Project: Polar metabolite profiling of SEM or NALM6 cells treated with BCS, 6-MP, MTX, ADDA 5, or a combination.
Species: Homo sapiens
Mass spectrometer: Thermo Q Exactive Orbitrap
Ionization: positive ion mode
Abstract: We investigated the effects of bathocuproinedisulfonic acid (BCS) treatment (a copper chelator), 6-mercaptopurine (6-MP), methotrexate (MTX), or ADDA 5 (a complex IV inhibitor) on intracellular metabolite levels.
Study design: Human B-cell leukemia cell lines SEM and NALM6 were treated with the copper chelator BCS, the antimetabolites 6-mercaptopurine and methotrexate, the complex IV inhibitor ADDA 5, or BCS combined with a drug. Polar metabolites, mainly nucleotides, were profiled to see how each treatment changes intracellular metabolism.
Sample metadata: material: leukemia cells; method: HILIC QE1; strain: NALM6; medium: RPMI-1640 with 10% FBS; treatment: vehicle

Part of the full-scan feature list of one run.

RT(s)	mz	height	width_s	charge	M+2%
103	161.082	3.1e5	8	-	-
103	158.096	2.7e5	73	-	-
103	166.097	2.1e5	18	-	-
103	97.039	1.7e5	10	-	-
103	144.982	1.7e5	16	-	-
103	120.056	1.6e5	13	-	-
103	138.091	1.6e5	56	-	-
103	133.079	1.3e5	10	-	-
103	97.063	1.3e5	13	-	-
103	110.071	1.1e5	15	-	-
103	183.087	1.0e5	16	-	-
103	192.138	9.9e4	41	-	-
103	186.095	9.1e4	10	-	-
103	180.174	8.3e4	15	-	-
103	239.012	8.2e4	58	-	-
103	166.013	7.1e4	13	-	-
106	444.379	3.7e5	29	-	-
106	410.373	2.0e5	26	-	-
106	74.098	9.1e4	18	-	-
106	210.094	9.0e4	21	-	-
106	142.123	8.4e4	16	-	-
108	506.256	4.5e5	31	-	-
108	431.384	2.8e5	13	-	-
108	538.194	2.3e5	8	-	-
108	314.341	1.8e5	13	-	-
108	286.097	1.7e5	34	-	-
108	452.246	1.5e5	24	-	-
108	178.159	1.1e5	50	-	-
108	128.107	1.1e5	59	-	-
108	360.362	1.1e5	8	-	-
108	421.128	1.1e5	15	-	-
108	242.174	8.9e4	20	-	-
109	909.545	3.7e5	11	1	-
111	339.289	6.0e5	10	-	-
113	680.479	8.0e5	11	1	-
113	840.574	7.5e5	11	1	-
113	247.088	5.6e5	60	-	-
113	959.396	5.5e5	6	-	-
113	328.109	5.2e5	18	-	-
113	876.559	4.7e5	11	1	-
113	629.549	4.6e5	10	1	-
113	946.399	4.3e5	5	-	-
113	297.134	4.2e5	34	-	-
113	778.572	4.0e5	18	1	-
113	603.534	4.0e5	11	1	-
113	537.191	4.0e5	13	-	-
113	885.546	3.9e5	10	1	-
113	852.557	3.9e5	8	1	-
113	780.588	3.8e5	16	-	-
113	605.549	3.8e5	16	-	-
113	294.115	3.7e5	48	-	-
113	445.177	3.7e5	11	-	-
113	786.525	3.5e5	11	-	-
113	625.518	3.3e5	14	1	-
113	879.574	3.1e5	10	-	-
113	730.573	3.0e5	21	-	-
113	776.550	3.0e5	10	-	-
113	810.525	3.0e5	10	-	-
113	350.157	2.9e5	45	-	-
113	522.251	2.9e5	10	-	-
113	502.243	2.7e5	14	-	-
113	362.157	2.7e5	18	-	-
113	864.570	2.4e5	6	1	-
113	234.149	2.3e5	8	-	-
113	419.113	2.0e5	34	-	-
113	85.393	1.9e5	8	-	-
113	484.254	1.9e5	8	-	-
113	100.509	1.8e5	6	-	-
113	128.070	1.8e5	14	-	-
113	448.233	1.8e5	6	-	-
113	575.503	1.7e5	10	-	-
113	734.497	1.6e5	6	-	-
113	930.604	1.5e5	11	-	-
113	150.127	1.4e5	49	-	-
113	521.196	1.4e5	11	-	-
113	313.118	1.4e5	11	-	-
114	882.603	7.8e5	10	1	-
114	654.331	7.4e5	8	1	-
114	674.286	7.0e5	8	-	-
114	820.619	6.4e5	19	1	-
114	695.358	5.9e5	10	1	-
114	538.519	5.4e5	19	-	-
114	87.398	5.2e5	16	-	-
114	468.974	5.1e5	18	-	-
114	742.536	5.0e5	18	1	-
114	901.343	4.6e5	8	-	-
114	742.573	4.4e5	16	1	-
114	818.602	4.0e5	11	-	-
114	822.634	3.8e5	18	1	-
114	800.614	3.7e5	10	-	-
114	86.951	3.5e5	21	-	-
114	700.571	3.2e5	14	-	-
114	672.271	2.7e5	6	-	-
114	87.623	2.5e5	8	-	-
114	89.841	2.4e5	13	-	-
114	824.650	2.1e5	8	-	-
114	90.065	2.1e5	13	-	-
114	732.339	2.0e5	8	-	-
114	271.095	2.0e5	26	-	-
114	863.561	1.8e5	10	-	-
